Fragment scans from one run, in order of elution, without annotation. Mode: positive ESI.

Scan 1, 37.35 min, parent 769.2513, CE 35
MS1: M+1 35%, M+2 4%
- 231.0168, 26
- 249.0804, 6
- 357.1512, 11
- 373.1504, 8
- 374.4269, 11
- 375.1406, 14
- 391.0765, 8
- 392.2891, 9
- 393.0275, 56
- 408.9733, 28
- 410.8450, 100
- 412.0927, 9
- 426.9636, 12
- 553.2593, 4
- 572.4451, 6
- 588.1878, 9
- 588.9049, 9
- 722.3341, 7
- 738.0297, 6
- 738.6310, 5

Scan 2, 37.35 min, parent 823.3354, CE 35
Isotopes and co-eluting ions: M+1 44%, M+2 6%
- 355.0842, 13
- 399.2998, 16
- 434.7852, 8
- 461.4153, 9
- 465.5054, 7
- 467.4809, 10
- 475.3967, 10
- 477.3558, 14
- 495.4812, 8
- 499.3525, 15
- 545.3623, 11
- 553.3850, 26
- 561.5450, 5
- 575.3557, 8
- 579.5115, 6
- 605.4079, 11
- 608.3129, 23
- 617.4138, 7
- 622.4016, 21
- 635.1661, 21
- 639.5090, 31
- 647.5059, 11
- 661.0748, 10
- 669.7537, 12
- 688.3745, 42
- 689.5537, 34
- 690.3124, 8
- 691.1058, 10
- 693.2084, 9
- 733.4797, 18
- 754.4897, 26
- 775.6078, 11
- 776.9880, 18
- 780.6224, 9
- 804.7652, 16
- 805.3894, 100

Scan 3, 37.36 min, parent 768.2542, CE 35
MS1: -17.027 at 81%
- 230.9920, 17
- 248.9864, 9
- 253.0714, 6
- 268.8107, 5
- 357.1133, 9
- 374.8982, 29
- 391.1339, 9
- 392.9178, 85
- 408.9476, 17
- 410.8451, 100
- 427.0772, 18
- 502.5047, 4
- 572.7347, 7
- 588.8421, 36
- 590.6540, 4
- 616.8743, 5
- 682.2401, 7
- 729.1207, 7
- 731.4406, 7
- 749.3627, 4
- 750.6193, 6

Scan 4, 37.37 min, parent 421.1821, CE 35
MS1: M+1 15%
- 133.0022, 6
- 223.0017, 45
- 240.8192, 20
- 252.9322, 8
- 257.9354, 5
- 258.8270, 51
- 270.8372, 23
- 294.8937, 100
- 295.9621, 6
- 402.0722, 5
- 402.7951, 28

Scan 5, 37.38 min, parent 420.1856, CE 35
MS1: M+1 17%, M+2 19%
- 132.8228, 4
- 223.0789, 55
- 240.0973, 7
- 240.9952, 18
- 253.0010, 10
- 258.1472, 6
- 258.8941, 54
- 270.3024, 6
- 270.9243, 20
- 276.9534, 5
- 288.1685, 4
- 294.9141, 100
- 401.1897, 5
- 402.1832, 12
- 402.9278, 21

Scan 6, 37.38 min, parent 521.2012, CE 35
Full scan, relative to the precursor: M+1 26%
- 160.9193, 26
- 163.1205, 13
- 187.0896, 5
- 217.1826, 14
- 249.0518, 7
- 250.0148, 5
- 253.0503, 7
- 273.1116, 14
- 291.2003, 7
- 297.0733, 15
- 309.0081, 7
- 311.1523, 22
- 314.9962, 9
- 323.2545, 44
- 339.1581, 20
- 341.2138, 47
- 345.3505, 16
- 359.0519, 42
- 365.1453, 6
- 367.0791, 8
- 373.2684, 5
- 378.4633, 8
- 381.3766, 18
- 389.2587, 6
- 391.1851, 9
- 397.4626, 9
- 401.4567, 10
- 403.4227, 14
- 433.3521, 9
- 463.4208, 5
- 475.3627, 5
- 485.2301, 27
- 502.5620, 8
- 503.2654, 100
- 504.0709, 7
- 512.1965, 10

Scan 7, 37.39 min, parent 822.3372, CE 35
- 313.2306, 33
- 347.1562, 8
- 393.2335, 11
- 433.4498, 12
- 459.6923, 34
- 485.2914, 19
- 491.2686, 7
- 494.4083, 4
- 529.3480, 26
- 564.5344, 42
- 607.3177, 6
- 608.0147, 7
- 616.3786, 17
- 617.1060, 29
- 620.1555, 8
- 623.3931, 28
- 634.3263, 10
- 635.3467, 46
- 647.5533, 15
- 661.2729, 12
- 663.3162, 12
- 682.1752, 39
- 715.3357, 14
- 718.5834, 27
- 720.5294, 9
- 729.4171, 14
- 747.0540, 5
- 768.5899, 39
- 779.2001, 7
- 793.6720, 11
- 797.5987, 11
- 805.3366, 100

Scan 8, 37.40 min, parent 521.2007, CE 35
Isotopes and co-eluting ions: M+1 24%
- 160.9234, 17
- 163.0638, 60
- 174.9673, 14
- 177.1660, 10
- 183.1589, 9
- 186.9332, 22
- 217.1480, 16
- 255.0046, 10
- 269.1240, 10
- 273.0955, 38
- 287.2513, 8
- 311.1465, 42
- 315.1944, 9
- 323.2373, 85
- 329.1638, 13
- 338.2211, 14
- 341.2209, 50
- 343.4144, 8
- 345.1462, 23
- 359.0385, 71
- 377.0024, 16
- 381.2417, 8
- 387.0551, 9
- 389.2964, 12
- 397.1315, 13
- 399.2890, 13
- 403.3658, 15
- 404.4836, 9
- 449.3555, 13
- 461.3322, 12
- 475.0071, 16
- 477.4028, 14
- 484.9478, 33
- 502.7256, 95
- 503.4599, 100
- 512.5351, 34

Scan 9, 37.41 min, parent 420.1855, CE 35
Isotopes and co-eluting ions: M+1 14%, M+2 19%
- 133.0538, 10
- 145.0239, 5
- 205.1083, 7
- 222.9744, 62
- 240.7632, 27
- 253.0748, 9
- 258.1299, 13
- 258.8964, 65
- 271.0571, 19
- 276.9049, 5
- 287.9676, 9
- 294.3580, 14
- 295.0019, 100
- 401.3092, 9

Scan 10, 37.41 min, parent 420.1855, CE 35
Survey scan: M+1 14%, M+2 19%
- 132.8939, 4
- 205.0889, 4
- 223.0039, 45
- 235.0041, 4
- 240.1362, 4
- 240.8741, 19
- 253.0157, 7
- 258.1302, 9
- 258.8868, 48
- 270.8104, 23
- 276.9314, 4
- 289.1147, 5
- 294.9265, 100
- 296.0758, 6
- 401.9017, 8
- 402.8578, 31

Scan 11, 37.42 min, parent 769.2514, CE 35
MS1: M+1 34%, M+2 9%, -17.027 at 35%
- 230.9514, 24
- 248.9731, 7
- 253.1058, 5
- 305.9744, 6
- 340.9989, 4
- 357.1443, 8
- 375.0499, 22
- 391.1335, 8
- 392.3930, 6
- 393.0342, 49
- 394.1992, 6
- 408.8195, 26
- 409.7178, 8
- 410.8678, 100
- 412.0303, 7
- 426.7829, 22
- 588.3143, 19
- 588.9966, 14
- 639.4794, 4
- 719.5040, 5
- 732.2440, 5
- 751.3727, 5

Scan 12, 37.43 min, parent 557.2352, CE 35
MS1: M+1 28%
- 161.1972, 5
- 235.1581, 45
- 236.2109, 42
- 305.1738, 23
- 306.2387, 32
- 307.1854, 5
- 311.1597, 14
- 321.0817, 4
- 323.2800, 26
- 341.0985, 53
- 342.1950, 8
- 359.0735, 20
- 361.4028, 4
- 377.3516, 5
- 381.2268, 66
- 395.2335, 5
- 425.1523, 11
- 427.2031, 4
- 467.3981, 5
- 503.1276, 6
- 510.3596, 49
- 511.4929, 9
- 519.7086, 6
- 520.3765, 7
- 521.0313, 100
- 522.1541, 18
- 538.2237, 11
- 539.2669, 17

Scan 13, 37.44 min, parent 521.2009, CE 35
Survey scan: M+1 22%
- 161.0539, 39
- 163.0780, 29
- 187.0119, 5
- 194.9665, 5
- 201.1862, 5
- 217.0391, 8
- 223.0911, 7
- 273.1756, 31
- 276.0462, 6
- 287.2792, 7
- 293.1608, 7
- 311.2271, 58
- 315.2296, 10
- 323.2437, 69
- 325.1656, 5
- 329.3036, 5
- 331.2887, 7
- 338.8677, 9
- 341.2284, 31
- 343.1307, 10
- 345.3182, 6
- 359.1987, 44
- 381.1590, 19
- 388.3823, 16
- 389.3102, 11
- 395.3800, 6
- 399.2965, 7
- 403.1994, 7
- 455.0450, 7
- 473.4246, 10
- 477.5753, 5
- 484.3792, 13
- 485.1822, 24
- 502.5014, 26
- 503.2859, 100
- 505.1708, 5

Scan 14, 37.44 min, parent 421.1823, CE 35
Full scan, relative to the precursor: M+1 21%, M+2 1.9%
- 133.0356, 5
- 205.0774, 5
- 223.0222, 52
- 241.0140, 13
- 252.8976, 9
- 258.1335, 8
- 258.8104, 43
- 259.9255, 4
- 270.8268, 18
- 277.1178, 4
- 288.1506, 4
- 289.1052, 4
- 294.9111, 100
- 296.0553, 5
- 401.9443, 6
- 402.8120, 33

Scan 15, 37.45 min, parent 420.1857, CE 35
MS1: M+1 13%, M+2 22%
- 132.9731, 7
- 150.0406, 6
- 175.0552, 4
- 204.8633, 7
- 223.0605, 72
- 235.1806, 5
- 241.1445, 12
- 252.7579, 10
- 258.1534, 13
- 258.8940, 54
- 270.0597, 6
- 270.9822, 26
- 288.2223, 9
- 295.1180, 100
- 401.3285, 8

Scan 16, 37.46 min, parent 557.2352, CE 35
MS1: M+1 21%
- 174.9582, 4
- 177.1567, 5
- 217.1723, 5
- 235.1370, 58
- 236.2514, 48
- 253.1699, 4
- 287.2405, 4
- 291.2651, 7
- 305.2235, 33
- 306.2232, 44
- 307.2000, 5
- 311.3699, 12
- 323.3055, 25
- 331.1740, 5
- 341.1396, 50
- 342.2047, 4
- 358.9250, 22
- 381.1404, 69
- 395.1752, 6
- 425.1710, 4
- 509.3191, 5
- 510.5032, 39
- 511.3405, 10
- 513.1550, 5
- 520.2869, 10
- 521.0618, 100
- 522.1258, 28
- 538.3786, 8
- 539.2462, 9

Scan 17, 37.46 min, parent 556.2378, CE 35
- 177.0560, 7
- 235.1210, 100
- 236.1354, 14
- 305.2052, 96
- 306.3063, 14
- 341.1397, 9
- 365.2136, 5
- 509.3521, 48
- 510.4135, 12
- 520.5905, 5
- 521.2729, 17
- 537.3755, 6
- 538.3600, 4

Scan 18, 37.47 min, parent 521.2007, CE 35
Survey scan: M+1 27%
- 161.1155, 31
- 163.0043, 28
- 178.9894, 5
- 195.0764, 5
- 219.0754, 5
- 235.0913, 6
- 273.1836, 24
- 285.0864, 9
- 297.2229, 7
- 305.2697, 7
- 308.9327, 9
- 311.2360, 39
- 315.1439, 10
- 320.2645, 6
- 323.2744, 41
- 325.2103, 7
- 331.0201, 6
- 341.2701, 38
- 345.4130, 8
- 359.0385, 52
- 381.3319, 21
- 388.2217, 6
- 389.6513, 6
- 397.3965, 5
- 399.4224, 16
- 406.2954, 5
- 413.2672, 5
- 433.3735, 5
- 440.3608, 7
- 461.4880, 6
- 485.1671, 43
- 489.8552, 6
- 501.2484, 5
- 502.4957, 20
- 503.2626, 100
- 511.9150, 9

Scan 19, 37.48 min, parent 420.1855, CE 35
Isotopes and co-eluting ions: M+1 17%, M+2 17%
- 133.0040, 5
- 150.0400, 4
- 174.9207, 4
- 205.0490, 5
- 222.9580, 43
- 240.9108, 18
- 252.8084, 11
- 258.7769, 52
- 270.9504, 19
- 277.0731, 4
- 288.1161, 7
- 295.0168, 100
- 401.4226, 9

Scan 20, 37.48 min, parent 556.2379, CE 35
- 176.9864, 11
- 235.0940, 100
- 236.2161, 14
- 305.1968, 83
- 306.3306, 14
- 341.0339, 6
- 365.3826, 6
- 379.1828, 6
- 380.2446, 5
- 509.4180, 47
- 510.3276, 8
- 520.5659, 7
- 521.2128, 17

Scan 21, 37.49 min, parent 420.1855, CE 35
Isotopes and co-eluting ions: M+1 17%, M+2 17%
- 132.9440, 5
- 151.1750, 5
- 174.9252, 5
- 205.1181, 4
- 223.0054, 57
- 240.9180, 19
- 252.9789, 9
- 258.0279, 12
- 258.8315, 53
- 270.8480, 26
- 289.2159, 6
- 294.8945, 100
- 296.0651, 6
- 377.1911, 7
- 402.3387, 14
- 403.0192, 25

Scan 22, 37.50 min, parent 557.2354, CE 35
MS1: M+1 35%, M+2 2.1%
- 160.9993, 4
- 177.0902, 7
- 178.1094, 5
- 235.1514, 61
- 236.1295, 44
- 291.3126, 6
- 305.2798, 36
- 306.3109, 65
- 307.3624, 11
- 311.2552, 26
- 312.2111, 4
- 323.1369, 33
- 341.1987, 68
- 342.1638, 8
- 358.8960, 22
- 381.2825, 58
- 395.2958, 7
- 492.5453, 5
- 510.3906, 47
- 511.5638, 11
- 513.3452, 9
- 520.4578, 28
- 521.0822, 100
- 522.1755, 12
- 539.3558, 18

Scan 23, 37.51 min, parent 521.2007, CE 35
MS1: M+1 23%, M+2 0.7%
- 161.1020, 33
- 163.0551, 29
- 186.9691, 12
- 217.0826, 7
- 235.1722, 5
- 251.0123, 8
- 273.1118, 77
- 279.2533, 5
- 297.0473, 11
- 311.1737, 60
- 313.1224, 12
- 315.1386, 17
- 317.1318, 8
- 323.1930, 32
- 339.0284, 8
- 341.2766, 37
- 345.3645, 7
- 359.0021, 57
- 367.2124, 6
- 373.3411, 6
- 381.0745, 14
- 383.1202, 6
- 389.1801, 6
- 390.4099, 12
- 400.6788, 6
- 403.3305, 5
- 407.1083, 5
- 415.2244, 7
- 473.3785, 9
- 475.1373, 7
- 485.1043, 33
- 491.2581, 5
- 502.5540, 28
- 503.3120, 100
- 507.9007, 6
- 512.4283, 5

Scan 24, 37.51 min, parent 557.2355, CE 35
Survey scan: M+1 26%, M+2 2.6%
- 179.1469, 4
- 235.1195, 40
- 236.1833, 31
- 237.2802, 5
- 305.2012, 19
- 306.1600, 42
- 311.1741, 9
- 322.3101, 5
- 323.2648, 21
- 341.1285, 56
- 342.2328, 5
- 351.2444, 8
- 359.0888, 16
- 381.3070, 35
- 395.2791, 9
- 503.3767, 6
- 509.8090, 9
- 510.4340, 31
- 511.4110, 7
- 519.9924, 4
- 520.9675, 100
- 522.0233, 23
- 539.1312, 17

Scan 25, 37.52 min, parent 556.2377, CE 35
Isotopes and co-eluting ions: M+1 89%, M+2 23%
- 176.9997, 7
- 235.1147, 100
- 236.1007, 14
- 305.2495, 82
- 306.2693, 12
- 341.1484, 7
- 365.3243, 4
- 509.3774, 41
- 510.3992, 14
- 521.0716, 14

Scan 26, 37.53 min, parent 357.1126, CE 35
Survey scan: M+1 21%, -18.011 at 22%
- 321.0937, 20
- 339.0369, 100

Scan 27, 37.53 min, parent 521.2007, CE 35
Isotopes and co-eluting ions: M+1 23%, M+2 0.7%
- 163.0270, 15
- 185.1555, 4
- 201.1312, 6
- 205.0477, 12
- 273.2620, 9
- 274.1598, 9
- 297.2608, 8
- 312.1891, 8
- 315.2188, 7
- 316.1918, 4
- 323.1296, 8
- 324.2166, 18
- 331.2413, 14
- 341.1748, 9
- 342.7130, 100
- 345.1793, 18
- 359.3759, 13
- 360.1821, 15
- 379.8317, 11
- 382.2090, 14
- 397.4638, 6
- 403.4588, 5
- 432.3718, 5
- 449.8528, 7
- 458.9324, 5
- 462.2155, 4
- 470.4651, 5
- 475.1628, 8
- 485.3151, 10
- 486.2353, 6
- 490.6668, 5
- 503.5718, 74
- 504.3964, 43
- 505.1665, 6
- 512.6518, 11
- 513.9534, 8

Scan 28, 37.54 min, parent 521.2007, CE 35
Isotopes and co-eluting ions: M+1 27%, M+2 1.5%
- 161.0365, 53
- 163.1084, 35
- 175.0688, 7
- 178.9717, 6
- 187.0990, 13
- 195.0564, 10
- 207.0273, 7
- 217.2624, 7
- 237.2076, 8
- 239.1096, 6
- 273.1950, 88
- 279.1628, 5
- 283.1212, 6
- 297.2842, 19
- 311.1910, 31
- 313.2047, 7
- 315.1174, 27
- 323.2386, 55
- 331.1703, 12
- 339.1672, 22
- 341.1726, 49
- 345.3028, 7
- 358.9843, 42
- 381.2807, 19
- 383.2063, 11
- 456.2742, 7
- 475.5080, 8
- 477.4260, 8
- 483.3397, 8
- 484.2508, 8
- 485.2202, 29
- 490.3854, 6
- 496.4855, 7
- 503.3770, 100
- 511.5717, 25
- 512.3845, 16

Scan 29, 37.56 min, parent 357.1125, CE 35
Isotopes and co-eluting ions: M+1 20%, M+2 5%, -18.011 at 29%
- 321.1118, 22
- 339.0398, 100

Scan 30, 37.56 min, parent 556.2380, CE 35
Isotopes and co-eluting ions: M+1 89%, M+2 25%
- 177.1164, 13
- 235.1029, 100
- 236.2083, 14
- 305.1882, 79
- 306.2837, 18
- 341.2399, 8
- 358.9760, 4
- 365.3907, 4
- 379.2509, 5
- 490.9712, 5
- 509.3569, 43
- 510.3925, 21
- 520.2902, 8
- 521.0560, 14
- 537.4311, 5

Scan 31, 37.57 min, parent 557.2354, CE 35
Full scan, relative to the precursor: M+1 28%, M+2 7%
- 177.1324, 9
- 178.0347, 5
- 219.0972, 7
- 235.1152, 49
- 236.2502, 35
- 305.2759, 34
- 306.2682, 43
- 307.2388, 6
- 311.1431, 11
- 323.0637, 18
- 329.0280, 7
- 341.0891, 51
- 342.2715, 10
- 351.3115, 5
- 358.9930, 11
- 381.1154, 31
- 395.0534, 8
- 435.3684, 6
- 469.4360, 7
- 492.2296, 8
- 497.4729, 4
- 503.0452, 7
- 510.4457, 36
- 511.6065, 15
- 520.2101, 17
- 521.0690, 100
- 522.0093, 25
- 538.6699, 6
- 539.3937, 25

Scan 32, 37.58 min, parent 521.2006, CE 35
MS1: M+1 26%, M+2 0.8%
- 161.0317, 20
- 163.1356, 17
- 175.2198, 4
- 273.1975, 100
- 297.1689, 14
- 311.2451, 33
- 313.0243, 8
- 315.1576, 34
- 323.1631, 27
- 331.1290, 6
- 339.2798, 9
- 341.1333, 30
- 343.2291, 6
- 359.2129, 31
- 381.2020, 13
- 401.4615, 6
- 430.3403, 6
- 456.3760, 6
- 467.1682, 11
- 485.2806, 38
- 492.9243, 7
- 502.7812, 26
- 503.3958, 77
- 511.8492, 7

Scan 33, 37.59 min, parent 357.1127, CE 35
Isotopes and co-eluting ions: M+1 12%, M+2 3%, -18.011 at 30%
- 321.2583, 17
- 339.0241, 100

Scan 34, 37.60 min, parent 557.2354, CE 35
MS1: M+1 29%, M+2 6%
- 161.1566, 6
- 178.1584, 5
- 235.1567, 33
- 236.1125, 31
- 305.2278, 23
- 306.2652, 40
- 307.3385, 5
- 311.2538, 12
- 322.7986, 10
- 341.1585, 46
- 342.2858, 11
- 358.9214, 14
- 365.3324, 5
- 381.3370, 10
- 395.2814, 4
- 427.2125, 4
- 476.2958, 4
- 509.7664, 5
- 510.4705, 29
- 511.5288, 6
- 519.4230, 5
- 521.0165, 100
- 522.0733, 11
- 538.3400, 9
- 539.4353, 9

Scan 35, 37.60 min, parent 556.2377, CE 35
- 177.1351, 7
- 235.1429, 100
- 236.1865, 17
- 305.1701, 95
- 306.2936, 16
- 341.2068, 8
- 365.3337, 4
- 509.3867, 49
- 510.4706, 8
- 520.9590, 21

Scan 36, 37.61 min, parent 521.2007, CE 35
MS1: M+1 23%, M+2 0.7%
- 161.0716, 49
- 163.1733, 34
- 179.0867, 8
- 188.9775, 7
- 217.0808, 12
- 235.2067, 6
- 273.1932, 94
- 279.1736, 9
- 291.1166, 6
- 297.0440, 13
- 311.2432, 40
- 313.2078, 8
- 315.2431, 17
- 317.2833, 6
- 323.1924, 43
- 324.9610, 5
- 339.1799, 19
- 341.1920, 45
- 345.3622, 9
- 358.6525, 10
- 359.2872, 19
- 381.2596, 22
- 388.2618, 5
- 391.1827, 9
- 421.2994, 7
- 431.2887, 6
- 439.9401, 5
- 459.3781, 6
- 460.8715, 4
- 466.4628, 8
- 467.2540, 8
- 485.1898, 20
- 503.1467, 100

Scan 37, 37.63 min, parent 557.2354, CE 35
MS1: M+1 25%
- 175.0885, 4
- 177.1514, 8
- 235.1673, 67
- 236.1910, 48
- 237.1707, 7
- 305.1944, 33
- 306.2828, 55
- 307.2924, 7
- 311.2231, 15
- 323.2570, 16
- 341.2581, 51
- 342.2611, 7
- 351.1454, 4
- 359.0011, 22
- 380.7859, 7
- 381.4046, 6
- 503.1828, 8
- 510.3690, 47
- 511.2616, 7
- 513.5698, 4
- 520.2620, 16
- 521.0187, 100
- 522.1060, 13
- 538.3363, 4
- 539.3316, 12
- 547.3843, 5

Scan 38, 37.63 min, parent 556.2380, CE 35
- 177.1405, 10
- 235.1339, 100
- 236.2274, 12
- 305.1933, 90
- 306.2783, 14
- 341.1647, 7
- 365.3828, 5
- 509.3759, 48
- 510.4400, 14
- 521.0531, 17

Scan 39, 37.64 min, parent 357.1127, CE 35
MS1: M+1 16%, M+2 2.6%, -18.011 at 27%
- 321.2097, 23
- 339.0274, 100

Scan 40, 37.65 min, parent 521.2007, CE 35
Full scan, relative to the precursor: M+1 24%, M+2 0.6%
- 161.1429, 68
- 163.0753, 28
- 178.8290, 5
- 187.0376, 7
- 195.1265, 4
- 217.0291, 7
- 236.0479, 5
- 273.2015, 71
- 279.0246, 4
- 295.2142, 6
- 311.2285, 40
- 313.1897, 5
- 315.1829, 12
- 323.2094, 37
- 324.9131, 13
- 331.2455, 6
- 339.1199, 21
- 340.7033, 6
- 341.3182, 29
- 359.0931, 34
- 381.3543, 12
- 383.2090, 6
- 432.3705, 5
- 459.4707, 6
- 485.4497, 16
- 492.3958, 5
- 501.6530, 5
- 503.2799, 100

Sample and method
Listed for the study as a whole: Petroselinum crispum, blank sample
Acquired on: LTQ-FT (Thermo Fisher Scientific)
Sample: tissue: root; cultivar: Paramount; organism: Petroselinum crispum; treatment: cultivation shelf grown, 15N labeled
Title: LC-MS analysis of parsley
